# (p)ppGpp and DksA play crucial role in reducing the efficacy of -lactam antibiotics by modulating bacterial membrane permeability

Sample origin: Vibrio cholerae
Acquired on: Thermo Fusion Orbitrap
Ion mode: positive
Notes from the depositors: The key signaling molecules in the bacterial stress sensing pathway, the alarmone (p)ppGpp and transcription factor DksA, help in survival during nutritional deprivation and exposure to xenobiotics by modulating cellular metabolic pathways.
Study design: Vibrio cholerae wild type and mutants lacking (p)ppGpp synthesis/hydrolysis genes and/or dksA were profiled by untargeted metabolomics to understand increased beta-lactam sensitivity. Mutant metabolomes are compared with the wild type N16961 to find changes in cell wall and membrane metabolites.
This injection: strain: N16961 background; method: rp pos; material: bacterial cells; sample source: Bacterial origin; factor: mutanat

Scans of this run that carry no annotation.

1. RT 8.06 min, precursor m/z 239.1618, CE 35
# M/Z Abundance
158.990 19.6
173.988 18.7
182.885 22.4
239.163 100.0

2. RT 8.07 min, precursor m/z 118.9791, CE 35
# M/Z Abundance
84.052 100.0
91.090 79.2
99.854 86.0
103.854 77.2

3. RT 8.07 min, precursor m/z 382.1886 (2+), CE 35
# M/Z Abundance
64.528 11.6
66.500 12.6
69.034 21.4
71.678 11.7
87.044 19.0
89.060 61.5
99.045 18.4
133.087 28.1
138.222 13.0
140.238 12.5
228.539 12.2
246.190 12.8
292.544 12.4
382.190 100.0
398.200 13.6
400.356 13.7
454.246 14.0
741.392 17.5

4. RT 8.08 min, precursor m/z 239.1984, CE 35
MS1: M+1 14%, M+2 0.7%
# M/Z Abundance
60.924 5.8
81.070 7.2
134.910 6.5
135.042 6.8
222.204 7.0
239.199 100.0

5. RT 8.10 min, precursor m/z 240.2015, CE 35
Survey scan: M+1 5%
# M/Z Abundance
50.114 61.3
54.801 55.6
55.931 57.0
60.457 57.2
81.438 63.6
82.232 68.8
83.537 57.2
100.211 56.6
102.457 56.4
112.169 62.2
199.298 59.6
209.396 59.6
218.895 66.2
240.202 100.0

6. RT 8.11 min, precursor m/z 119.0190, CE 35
# M/Z Abundance
54.903 91.8
58.323 90.0
70.488 88.0
72.875 90.5
73.826 75.2
74.536 81.7
83.138 87.8
87.081 100.0
97.173 90.9
103.486 83.3
116.161 78.2

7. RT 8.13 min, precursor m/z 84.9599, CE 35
# M/Z Abundance
51.025 89.9
51.126 81.2
56.965 100.0
60.477 79.9
63.633 85.2
68.604 75.1
81.990 67.8

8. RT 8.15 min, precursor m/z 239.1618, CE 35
# M/Z Abundance
56.979 18.3
164.044 18.6
167.099 20.6
195.190 18.3
239.163 100.0

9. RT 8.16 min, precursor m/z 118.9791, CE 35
# M/Z Abundance
59.010 91.2
59.049 100.0
71.642 92.3
76.745 98.5
84.740 93.1
87.520 91.5
92.818 92.1

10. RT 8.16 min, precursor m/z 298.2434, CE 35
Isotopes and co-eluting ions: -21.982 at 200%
# M/Z Abundance
63.039 6.1
135.171 6.5
149.981 10.8
149.998 8.5
260.740 7.1
298.245 100.0

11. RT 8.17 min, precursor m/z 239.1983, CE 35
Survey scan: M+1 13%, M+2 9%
# M/Z Abundance
83.920 6.7
111.111 7.2
129.904 7.1
224.806 7.3
239.199 100.0

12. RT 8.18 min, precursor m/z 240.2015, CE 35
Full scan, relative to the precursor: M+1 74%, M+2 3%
# M/Z Abundance
60.909 49.9
76.976 50.9
86.949 52.3
140.038 45.9
192.784 56.9
237.196 54.2
240.203 100.0
